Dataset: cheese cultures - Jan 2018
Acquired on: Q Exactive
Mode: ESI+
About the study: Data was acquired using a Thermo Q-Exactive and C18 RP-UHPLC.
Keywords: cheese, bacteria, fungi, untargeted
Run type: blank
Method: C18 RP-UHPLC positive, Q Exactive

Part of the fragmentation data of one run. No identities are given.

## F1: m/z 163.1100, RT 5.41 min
strong (>30%): 100.024 118.035 163.112
medium (5-30%): 82.014 123.040 123.080 139.982 140.030 141.051 145.064
weak (<5%): 116.966 117.069 121.065 121.958 135.117 140.972

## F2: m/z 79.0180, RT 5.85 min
strong (>30%): 63.998 79.021
medium (5-30%): 56.965 61.011
weak (<5%): 52.019 53.003 62.019

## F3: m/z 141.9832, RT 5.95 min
strong (>30%): 79.018 88.023
medium (5-30%): 56.965 70.013 118.967
weak (<5%): 60.958 102.034 120.024

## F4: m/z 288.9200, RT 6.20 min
strong (>30%): 90.977 242.907
medium (5-30%): 84.960 116.071 187.160 220.935 224.897 260.917
weak (<5%): 63.900

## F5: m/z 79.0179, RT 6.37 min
strong (>30%): 63.998 79.021
medium (5-30%): 61.011 62.019
weak (<5%): 56.965 62.990

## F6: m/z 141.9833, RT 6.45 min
strong (>30%): 79.018 88.023
medium (5-30%): 56.965 70.013 118.967
weak (<5%): 102.034

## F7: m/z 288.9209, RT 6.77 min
strong (>30%): 90.977 224.896 242.906
medium (5-30%): 80.948 84.960 180.043 220.934
weak (<5%): 59.979

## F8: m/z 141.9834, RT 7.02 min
strong (>30%): 79.018 88.023
medium (5-30%): 56.965 70.013 118.967
weak (<5%): 102.034

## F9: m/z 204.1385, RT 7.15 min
strong (>30%): 113.964 131.974 204.139
medium (5-30%): 72.937 121.957 154.990 163.098
weak (<5%): 162.103 187.098

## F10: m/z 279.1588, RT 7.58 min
strong (>30%): 80.948 149.023 192.911
medium (5-30%): 57.070 124.087 156.011 204.043 210.922 215.927 233.938
weak (<5%): 53.000 53.902 81.070 90.976 100.974 219.057

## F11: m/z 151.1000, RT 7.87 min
strong (>30%): 88.004 97.010 111.020
medium (5-30%): 78.999 87.004 109.076 110.071 113.964 115.964 133.975 134.071 138.980 151.098
weak (<5%): 69.045 83.060 93.045 100.024 106.015 110.020 116.972 120.026 124.087 128.019 131.974 133.076

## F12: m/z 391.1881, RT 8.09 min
strong (>30%): 391.188
medium (5-30%): 149.023
weak (<5%): 67.996 85.046 120.058

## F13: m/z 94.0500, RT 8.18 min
strong (>30%): 71.029
medium (5-30%): 53.998 54.034 80.035 83.038
weak (<5%): 53.039 62.024 67.055 91.054

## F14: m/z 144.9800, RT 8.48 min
strong (>30%): 121.966
medium (5-30%): 62.929 103.955 144.982
weak (<5%): 81.015 120.965

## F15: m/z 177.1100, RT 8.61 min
strong (>30%): 153.937 177.114
medium (5-30%): 88.022 94.900 111.968 119.049 119.060 134.071 135.066 135.091 135.926 136.087 137.095 150.103 160.087 171.947
weak (<5%): 94.065 95.060 109.077 116.972 118.968 133.076 135.055 136.051 136.061 136.076 136.096 137.071 137.083 148.087 149.082 149.107 159.066 159.092 160.050 161.071

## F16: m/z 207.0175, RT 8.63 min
strong (>30%): 115.964 133.974
medium (5-30%): 156.990 165.991 184.001
weak (<5%): 84.960 116.972 165.113 207.017

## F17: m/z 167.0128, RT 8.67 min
strong (>30%): 84.960 124.087 125.082 142.967
medium (5-30%): 84.044 84.946 102.948 102.956 102.970 116.972 125.071 125.090 125.964 125.972 126.066 126.077 143.966 149.071 149.082 150.066
weak (<5%): 59.061 83.060 83.930 84.938 107.060 109.076 115.964 117.960 119.951 120.980 125.107 126.102 140.975 143.996 148.087 149.091

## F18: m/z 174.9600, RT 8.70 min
strong (>30%): 133.930 151.940
medium (5-30%): 88.022 92.904 116.972 130.032 132.081 133.076 134.071 148.087 158.072 169.951 174.957
weak (<5%): 118.065 118.967 134.062 144.080 147.092 159.104

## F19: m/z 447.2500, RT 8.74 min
strong (>30%): 447.250
medium (5-30%): 65.571 162.381 184.074 184.605 193.326
weak (<5%): 52.799 53.665 54.174

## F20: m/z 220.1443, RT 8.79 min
strong (>30%): 137.923 155.933 156.969
medium (5-30%): 113.964 131.974 137.107 138.959 161.107 173.944 178.097 178.949 179.985 220.145
weak (<5%): 69.932 71.937 72.937 90.948 91.023 96.896 98.950 115.943 137.081 147.981 150.102 155.002 156.934 174.014 174.980 180.860

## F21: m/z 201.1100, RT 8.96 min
strong (>30%): 117.959 118.960 119.957 135.970 137.967
medium (5-30%): 74.097 75.100 76.933 78.095 78.931 94.944 114.956 136.973 158.154 159.092 159.157 160.087 161.094 174.102

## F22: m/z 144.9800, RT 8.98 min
strong (>30%): 121.966
medium (5-30%): 62.929 103.955 144.982
weak (<5%): 120.965

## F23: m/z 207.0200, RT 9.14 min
strong (>30%): 115.964 133.975
medium (5-30%): 156.991 165.991 184.001
weak (<5%): 116.973 165.113 207.017

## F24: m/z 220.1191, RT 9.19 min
strong (>30%): 155.933 156.969
medium (5-30%): 113.963 131.974 136.087 137.922 138.959 178.096 178.950 179.986 220.122
weak (<5%): 59.061 72.937 90.947 109.077 133.851 137.107 140.166 155.975 160.087 161.071 162.103 163.086 173.944 175.085 177.114 178.109 178.133 179.079 179.093 202.098 203.093 203.117

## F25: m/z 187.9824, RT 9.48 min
strong (>30%): 123.964 148.087 172.087
medium (5-30%): 90.017 107.060 118.949 119.958 120.965 122.965 136.960 147.053 147.092 149.023 149.071 149.082 162.103 173.083
weak (<5%): 88.022 89.025 95.004 106.905 108.055 121.076 143.981 161.107 165.962

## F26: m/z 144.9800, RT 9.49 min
strong (>30%): 121.966
medium (5-30%): 62.929 103.955 144.982

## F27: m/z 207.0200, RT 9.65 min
strong (>30%): 115.964 133.975
medium (5-30%): 156.991 165.113 165.991 184.001
weak (<5%): 116.972 207.017

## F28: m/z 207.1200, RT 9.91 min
strong (>30%): 115.964 133.974
medium (5-30%): 156.991 165.113 165.991 184.001
weak (<5%): 116.973 148.086 166.097 207.123

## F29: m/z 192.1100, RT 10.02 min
strong (>30%): 150.102 192.112
medium (5-30%): 100.905 107.060 110.060 133.077 149.082 150.066 151.086 151.098 151.110 151.123 152.082 174.101
weak (<5%): 90.088

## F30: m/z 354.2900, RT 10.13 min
strong (>30%): 103.075
medium (5-30%): 59.049 91.057
weak (<5%): 57.071 87.044 109.868 272.116 285.010

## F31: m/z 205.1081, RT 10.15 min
strong (>30%): 115.964 133.974
medium (5-30%): 116.972 156.990 165.113 165.991 184.001
weak (<5%): 138.980 148.087

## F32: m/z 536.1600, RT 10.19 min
strong (>30%): 167.055 299.061
medium (5-30%): 73.047 91.057 149.045 239.095 281.050 300.061 344.975 359.028 415.035
weak (<5%): 114.074 223.063 225.042 283.031

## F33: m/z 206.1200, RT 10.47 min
strong (>30%): 115.964 133.975
medium (5-30%): 156.991 165.113 165.991 184.002 206.117
weak (<5%): 58.066 116.053 116.972 123.044 124.087 148.087 164.118

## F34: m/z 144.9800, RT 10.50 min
strong (>30%): 121.966
medium (5-30%): 62.929 103.955 144.982

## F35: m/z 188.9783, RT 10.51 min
strong (>30%): 148.087 172.087
medium (5-30%): 106.905 107.060 118.950 119.957 120.965 121.973 123.965 136.960 145.981 147.092 147.932 149.071 149.094 173.083
weak (<5%): 78.931 88.021 122.964 137.969 149.082

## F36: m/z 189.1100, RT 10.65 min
strong (>30%): 172.087 189.114
medium (5-30%): 106.904 107.060 118.949 136.960 147.091 148.087 149.071 149.082 173.083
weak (<5%): 51.941 78.930 89.048 104.948 108.055 118.967 119.957 120.965 147.053 147.931 149.095 160.986 162.103

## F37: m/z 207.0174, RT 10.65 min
strong (>30%): 115.964 133.975
medium (5-30%): 156.991 165.113 165.991 184.001
weak (<5%): 116.972 124.087 148.087 166.097

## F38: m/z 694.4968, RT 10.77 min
strong (>30%): 383.141 439.202 495.264 551.333 607.392
medium (5-30%): 57.070 327.077 496.271 515.703 608.396 663.449 664.460
weak (<5%): 202.252 222.898 315.849 348.133 440.206 675.191

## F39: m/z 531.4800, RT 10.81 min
strong (>30%): 531.486
medium (5-30%): 90.977 226.950 342.048
weak (<5%): 51.902

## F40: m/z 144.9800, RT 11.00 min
strong (>30%): 121.966
medium (5-30%): 62.929 103.955 144.982
